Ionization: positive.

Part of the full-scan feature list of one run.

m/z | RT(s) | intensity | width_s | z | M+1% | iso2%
1073.496 | 693 | 2.3e1 | 2 | - | - | -
1068.498 | 693 | 1.6e1 | 4 | - | - | -
1074.527 | 693 | 1.6e1 | 4 | - | - | -
1077.495 | 694 | 2.8e1 | 5 | - | - | -
241.193 | 694 | 2.4e1 | 4 | - | - | -
602.253 | 694 | 2.3e1 | 5 | - | - | -
1013.540 | 694 | 2.3e1 | 3 | - | - | -
553.270 | 694 | 2.2e1 | 5 | - | - | -
1076.524 | 694 | 2.1e1 | 5 | - | - | -
473.156 | 694 | 1.8e1 | 5 | - | - | -
460.286 | 694 | 6.1e1 | 12 | 1 | 30 | -
984.550 | 694 | 5.8e1 | 11 | - | - | -
500.273 | 694 | 4.5e1 | 5 | - | - | -
497.309 | 694 | 4.3e1 | 4 | - | - | -
511.249 | 694 | 4.1e1 | 9 | - | - | -
997.620 | 694 | 2.8e1 | 5 | - | - | -
410.192 | 694 | 2.5e1 | 5 | - | - | -
547.368 | 694 | 2.5e1 | 6 | - | - | -
111.524 | 694 | 1.9e1 | 4 | - | - | -
534.337 | 694 | 1.6e1 | 6 | - | - | -
530.253 | 695 | 3.6e1 | 6 | - | - | -
632.195 | 695 | 3.7e1 | 11 | - | - | -
501.286 | 695 | 1.9e1 | 5 | - | - | -
526.264 | 695 | 1.7e1 | 4 | - | - | -
532.347 | 696 | 7.4e1 | 14 | - | - | -
452.241 | 696 | 7.4e1 | 13 | 1 | 26 | -
546.785 | 696 | 1.8e1 | 7 | - | - | -
311.035 | 696 | 1.6e1 | 3 | - | - | -
596.305 | 697 | 2.0e1 | 6 | - | - | -
576.260 | 697 | 2.0e1 | 4 | - | - | -
278.625 | 697 | 1.7e1 | 7 | - | - | -
412.210 | 697 | 4.9e1 | 15 | - | - | -
288.633 | 697 | 2.5e1 | 6 | - | - | -
240.105 | 697 | 2.3e1 | 5 | - | - | -
128.952 | 697 | 2.3e1 | 15 | - | - | -
497.315 | 698 | 4.2e1 | 5 | - | - | -
143.960 | 698 | 2.7e1 | 19 | - | - | -
1039.668 | 698 | 1.6e1 | 4 | - | - | -
635.207 | 698 | 6.0e1 | 13 | - | - | -
619.275 | 698 | 5.6e1 | 3 | - | - | -
